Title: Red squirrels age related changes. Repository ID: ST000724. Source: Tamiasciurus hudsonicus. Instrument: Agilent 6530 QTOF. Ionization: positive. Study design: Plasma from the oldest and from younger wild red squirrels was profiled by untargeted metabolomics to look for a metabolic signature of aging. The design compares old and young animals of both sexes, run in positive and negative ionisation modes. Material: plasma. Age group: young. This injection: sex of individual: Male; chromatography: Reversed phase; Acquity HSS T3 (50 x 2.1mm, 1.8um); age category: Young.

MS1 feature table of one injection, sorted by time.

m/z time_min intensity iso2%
383.399 23.30 3.3e3 -
408.243 23.31 1.8e4 44
349.242 23.31 1.4e4 -
409.328 23.31 8.3e3 -
704.547 23.31 3.5e3 -
695.445 23.31 3.4e3 -
406.236 23.31 3.1e3 -
355.260 23.31 3.1e3 -
451.343 23.31 3.0e3 -
840.574 23.32 2.1e4 -
611.429 23.32 9.5e3 -
614.379 23.32 9.2e3 -
392.240 23.32 7.3e3 -
407.310 23.32 4.3e3 -
451.336 23.32 3.1e3 -
401.342 23.33 1.2e4 -
874.783 23.33 1.0e4 -
630.370 23.33 9.3e3 -
822.564 23.33 7.8e3 -
553.409 23.33 6.1e3 -
519.368 23.33 5.5e3 -
647.502 23.33 4.6e3 -
992.676 23.33 4.0e3 -
872.765 23.33 3.8e3 -
824.568 23.33 3.0e3 -
423.323 23.33 9.0e3 -
673.571 23.33 6.6e3 -
820.571 23.33 5.7e3 -
902.741 23.33 4.0e3 -
428.770 23.33 3.8e3 -
688.549 23.33 3.8e3 -
520.360 23.33 3.4e3 -
527.343 23.33 3.0e3 -
192.117 23.34 9.1e3 -
794.532 23.34 7.9e3 -
459.345 23.34 5.7e3 -
428.774 23.34 4.0e3 -
628.433 23.35 6.1e3 -
313.254 23.35 3.9e3 -
483.344 23.35 3.4e3 -
564.406 23.35 3.0e3 -
180.117 23.36 1.9e4 -
838.559 23.36 1.4e4 -
686.448 23.36 3.8e3 -
421.331 23.37 5.7e3 -
289.252 23.37 4.5e3 -
641.423 23.37 3.2e3 -
427.764 23.38 7.5e3 -
642.425 23.38 7.1e3 -
664.441 23.38 4.9e3 -
315.245 23.38 4.9e3 -
522.361 23.38 4.2e3 -
620.414 23.38 7.3e3 -
455.339 23.38 3.0e3 -
271.263 23.39 1.4e4 -
290.238 23.39 1.4e4 -
155.111 23.39 1.4e4 -
370.355 23.39 9.6e3 -
598.399 23.39 7.3e3 -
196.135 23.39 7.1e3 -
310.750 23.39 6.6e3 -
812.551 23.39 5.6e3 -
293.245 23.39 5.4e3 -
601.516 23.39 4.1e3 -
576.886 23.40 3.9e3 -
576.393 23.41 5.8e3 -
554.375 23.41 5.6e3 -
718.504 23.41 4.8e3 -
405.753 23.42 4.1e3 -
532.361 23.43 5.6e3 -
585.381 23.43 3.9e3 -
703.542 23.43 3.9e3 -
898.590 23.43 3.4e3 -
776.578 23.43 6.3e3 -
820.554 23.43 5.3e3 -
510.348 23.43 4.9e3 -
615.461 23.43 4.2e3 -
318.229 23.43 3.5e3 -
447.345 23.44 1.7e4 16
842.590 23.44 1.1e4 -
419.316 23.44 7.3e3 -
583.397 23.44 5.7e3 -
488.336 23.44 4.2e3 -
864.576 23.44 4.0e3 -
425.362 23.44 4.0e3 -
902.744 23.45 5.2e3 -
517.359 23.45 4.1e3 -
929.728 23.45 4.0e3 -
910.619 23.45 3.4e3 -
923.713 23.45 3.2e3 -
927.695 23.46 3.4e3 -
464.374 23.46 3.1e3 -
821.580 23.47 4.3e3 -
571.400 23.47 3.6e3 -
661.527 23.48 8.2e3 -
777.576 23.48 4.5e3 -
992.676 23.48 4.3e3 38
742.504 23.48 8.9e3 -
691.537 23.48 8.5e3 -
273.257 23.48 6.4e3 -
393.308 23.48 4.7e3 -
733.542 23.48 4.5e3 29
844.597 23.48 4.3e3 -
319.259 23.49 9.4e3 -
552.404 23.49 7.0e3 -
464.385 23.49 7.0e3 -
265.252 23.49 5.2e3 -
601.510 23.49 4.2e3 -
689.519 23.50 3.7e3 -
616.442 23.50 3.5e3 -
541.355 23.51 1.8e4 15
786.588 23.51 3.9e3 -
645.488 23.51 3.9e3 -
740.493 23.51 3.1e3 -
800.577 23.52 1.3e4 -
423.346 23.52 1.2e4 -
347.294 23.52 5.9e3 -
503.375 23.52 4.8e3 -
369.277 23.53 6.2e3 -
601.488 23.53 4.7e3 -
517.358 23.53 7.1e3 -
435.347 23.53 4.2e3 -
557.440 23.53 4.2e3 -
907.755 23.54 3.2e3 -
141.960 23.55 1.6e4 -
569.387 23.55 6.2e3 -
513.412 23.55 4.4e3 -
116.986 23.56 6.7e3 -
469.384 23.56 5.0e3 -
214.988 23.56 3.4e3 -
669.474 23.56 3.2e3 -
585.382 23.57 7.4e3 -
142.990 23.57 7.1e3 -
608.466 23.57 5.2e3 -
176.953 23.57 4.5e3 -
736.536 23.57 4.2e3 -
951.742 23.57 4.1e3 -
425.360 23.57 3.6e3 -
927.716 23.57 3.5e3 -
930.751 23.57 3.4e3 -
381.337 23.57 3.2e3 -
129.978 23.57 3.0e3 -
140.995 23.58 1.8e4 -
687.549 23.58 5.2e3 -
666.618 23.58 4.8e3 -
185.988 23.58 4.1e3 -
603.455 23.58 3.4e3 -
421.330 23.58 6.0e3 -
900.790 23.58 3.8e3 -
403.323 23.58 3.2e3 -
420.774 23.58 3.0e3 -
802.596 23.59 2.1e4 19
874.783 23.59 1.1e4 26
825.585 23.59 5.2e3 -
853.725 23.59 4.8e3 -
784.578 23.59 4.5e3 -
435.351 23.59 3.4e3 -
912.613 23.60 8.6e3 -
547.337 23.60 6.0e3 -
717.555 23.60 5.9e3 -
508.434 23.60 3.2e3 -
890.629 23.60 3.0e3 -
461.361 23.61 1.4e4 -
707.570 23.61 9.9e3 24
271.680 23.61 9.1e3 -
917.721 23.61 5.7e3 31
565.307 23.61 5.1e3 -
723.507 23.61 4.8e3 -
251.168 23.61 4.0e3 -
439.377 23.61 3.8e3 -
760.553 23.61 3.6e3 -
915.704 23.61 3.3e3 -
477.397 23.61 3.3e3 -
558.300 23.61 3.2e3 -
756.556 23.62 4.1e3 -
501.357 23.62 3.4e3 -
185.108 23.62 3.2e3 -
595.431 23.62 3.2e3 -
729.554 23.63 5.9e3 -
425.341 23.63 8.6e3 -
463.378 23.63 7.2e3 -
385.347 23.63 5.8e3 -
826.593 23.63 4.8e3 32
467.355 23.63 4.6e3 -
126.986 23.63 4.4e3 -
182.630 23.63 4.0e3 -
567.371 23.64 6.6e3 26
655.491 23.64 5.4e3 -
181.125 23.64 4.0e3 -
479.376 23.64 3.8e3 -
555.403 23.64 3.0e3 -
694.505 23.65 3.9e3 -
442.302 23.65 3.6e3 -
357.249 23.66 1.1e4 -
551.378 23.66 5.3e3 -
323.293 23.66 3.9e3 -
864.577 23.66 3.4e3 -
705.554 23.67 1.4e4 -
451.288 23.67 7.8e3 -
727.538 23.67 6.2e3 -
351.260 23.67 4.1e3 -
818.543 23.67 3.0e3 -
174.958 23.68 7.8e3 -
748.549 23.68 5.9e3 33
796.549 23.68 5.8e3 -
139.983 23.68 3.3e3 -
734.564 23.68 3.2e3 -
905.756 23.69 1.5e4 -
473.361 23.69 3.5e3 -
855.737 23.69 3.1e3 -
555.371 23.70 1.9e4 -
643.440 23.70 4.9e3 -
897.756 23.70 3.2e3 -
630.448 23.71 1.4e4 -
101.965 23.71 7.9e3 -
872.769 23.71 7.5e3 -
517.388 23.71 6.0e3 -
631.463 23.71 5.4e3 -
323.709 23.71 5.0e3 -
155.003 23.71 4.1e3 -
484.292 23.71 4.1e3 -
539.376 23.72 1.7e4 -
801.584 23.72 1.1e4 -
929.752 23.72 5.5e3 -
133.930 23.72 4.3e3 -
143.030 23.72 4.0e3 -
188.979 23.72 3.8e3 -
907.763 23.72 3.8e3 -
419.768 23.72 3.8e3 -
205.987 23.72 3.7e3 -
144.967 23.72 3.6e3 -
903.743 23.73 1.2e4 -
437.360 23.73 1.2e4 -
173.961 23.73 9.0e3 -
169.984 23.73 7.4e3 -
743.573 23.73 3.9e3 -
143.028 23.73 3.9e3 -
127.957 23.73 1.1e4 -
431.354 23.73 7.8e3 -
740.563 23.73 7.8e3 -
504.441 23.73 3.9e3 -
581.450 23.73 3.6e3 -
718.582 23.73 3.0e3 -
481.367 23.74 3.4e3 -
728.542 23.75 4.0e3 -
750.547 23.76 1.7e4 17
720.522 23.76 1.1e4 -
379.244 23.76 9.4e3 -
742.505 23.76 4.0e3 -
476.407 23.76 4.0e3 -
147.953 23.76 3.6e3 -
781.517 23.76 3.5e3 -
634.479 23.76 3.5e3 -
840.577 23.76 3.4e3 -
113.976 23.76 3.4e3 -
371.256 23.76 3.3e3 -
378.246 23.76 3.1e3 -
729.533 23.76 3.0e3 -
785.526 23.76 3.0e3 -
824.575 23.77 1.1e4 -
846.562 23.78 7.0e3 -
492.409 23.78 6.0e3 -
520.436 23.78 3.3e3 -
971.734 23.78 3.2e3 -
144.970 23.78 3.1e3 -
159.982 23.78 6.9e3 -
884.608 23.78 6.2e3 30
848.574 23.78 4.3e3 -
475.374 23.78 4.2e3 -
657.506 23.79 8.0e3 17
625.413 23.80 1.1e4 -
380.268 23.80 1.0e4 -
182.970 23.80 7.6e3 -
926.621 23.80 7.4e3 -
406.759 23.80 4.8e3 -
447.368 23.80 3.0e3 -
731.569 23.81 6.7e3 -
167.010 23.81 5.6e3 -
753.550 23.81 3.7e3 -
930.759 23.81 3.7e3 -
631.485 23.81 3.7e3 -
911.686 23.81 3.1e3 -
99.969 23.82 2.0e4 -
901.732 23.82 1.5e4 -
675.522 23.82 7.2e3 -
599.440 23.82 5.5e3 -
98.962 23.82 3.6e3 -
738.545 23.83 5.8e3 -
138.972 23.83 4.8e3 -
900.763 23.83 4.6e3 -
677.558 23.83 7.1e3 -
704.525 23.83 6.4e3 -
726.522 23.84 3.4e3 -
855.739 23.84 3.0e3 -
413.269 23.85 4.1e3 -
396.747 23.85 3.2e3 -
755.033 23.86 8.8e3 -
784.511 23.86 7.4e3 -
559.895 23.86 7.1e3 -
769.510 23.86 5.9e3 -
708.535 23.86 5.8e3 -
803.558 23.86 5.2e3 -
568.383 23.86 5.1e3 -
393.759 23.86 4.9e3 -
451.290 23.86 4.9e3 -
625.908 23.86 4.6e3 -
373.244 23.86 3.8e3 -
801.036 23.86 3.1e3 -
364.257 23.87 1.6e4 -
741.550 23.87 1.4e4 -
481.370 23.87 1.3e4 15
762.555 23.87 5.9e3 -
773.520 23.87 4.1e3 -
781.527 23.87 4.1e3 -
763.546 23.87 3.8e3 -
899.720 23.88 5.4e3 -
167.013 23.88 4.1e3 -
459.386 23.88 3.4e3 -
449.363 23.88 3.0e3 -
915.736 23.88 1.8e4 -
826.550 23.88 1.6e4 51
766.539 23.88 6.3e3 -
421.754 23.88 3.2e3 -
189.638 23.89 1.2e4 -
800.576 23.89 1.1e4 -
727.574 23.89 1.0e4 -
676.528 23.89 9.1e3 -
169.123 23.89 4.6e3 -
263.681 23.89 3.4e3 -
392.312 23.89 3.3e3 -
585.360 23.90 9.3e3 -
516.366 23.90 5.0e3 -
425.342 23.90 5.0e3 -
789.567 23.90 4.7e3 -
299.295 23.90 3.9e3 -
910.646 23.90 3.3e3 -
620.492 23.91 1.6e4 -
839.569 23.91 1.5e4 -
848.560 23.91 1.2e4 -
322.679 23.91 9.2e3 -
566.876 23.91 9.1e3 -
578.452 23.91 8.7e3 -
442.323 23.91 8.7e3 -
575.361 23.91 7.2e3 -
631.353 23.91 5.9e3 -
313.691 23.91 5.4e3 -
74.097 23.91 5.0e3 -
434.144 23.91 4.9e3 -
323.678 23.91 4.7e3 -
688.332 23.91 3.7e3 -
847.556 23.91 3.0e3 -
293.179 23.92 2.0e4 -
831.573 23.92 1.8e4 -
649.327 23.92 7.7e3 53
576.861 23.92 3.6e3 -
674.349 23.92 3.2e3 -
419.352 23.93 9.1e3 -
567.868 23.93 4.7e3 -
627.339 23.93 4.0e3 -
537.417 23.93 3.7e3 -
815.579 23.93 1.9e4 -
823.577 23.93 1.7e4 -
558.378 23.93 1.4e4 -
672.337 23.93 7.1e3 -
622.479 23.93 3.1e3 -
915.145 23.94 4.5e3 -
562.452 23.94 4.3e3 -
633.335 23.95 1.2e4 49
550.882 23.95 1.0e4 -
314.683 23.95 9.8e3 -
615.361 23.95 9.3e3 18
626.329 23.95 5.8e3 -
631.343 23.95 5.4e3 -
559.873 23.95 4.8e3 -
940.151 23.95 4.2e3 -
315.679 23.95 4.0e3 -
431.357 23.95 3.9e3 -
305.695 23.95 3.9e3 -
386.122 23.95 3.0e3 -
752.523 23.96 1.4e4 -
742.541 23.96 1.4e4 -
983.734 23.96 1.3e4 28
315.682 23.96 4.3e3 -
384.746 23.97 4.0e3 -
750.563 23.97 3.3e3 -
715.575 23.98 8.8e3 16
674.953 23.98 5.5e3 -
768.554 23.98 7.7e3 -
418.741 23.99 5.4e3 -
615.262 23.99 3.7e3 -
185.987 23.99 3.5e3 -
738.518 24.00 5.7e3 -
799.534 24.00 4.9e3 -
167.009 24.00 4.2e3 -
800.544 24.00 3.4e3 -
828.541 24.00 3.1e3 -
917.716 24.00 3.0e3 -
877.724 24.01 1.7e4 -
140.995 24.01 1.5e4 -
879.739 24.01 1.3e4 20
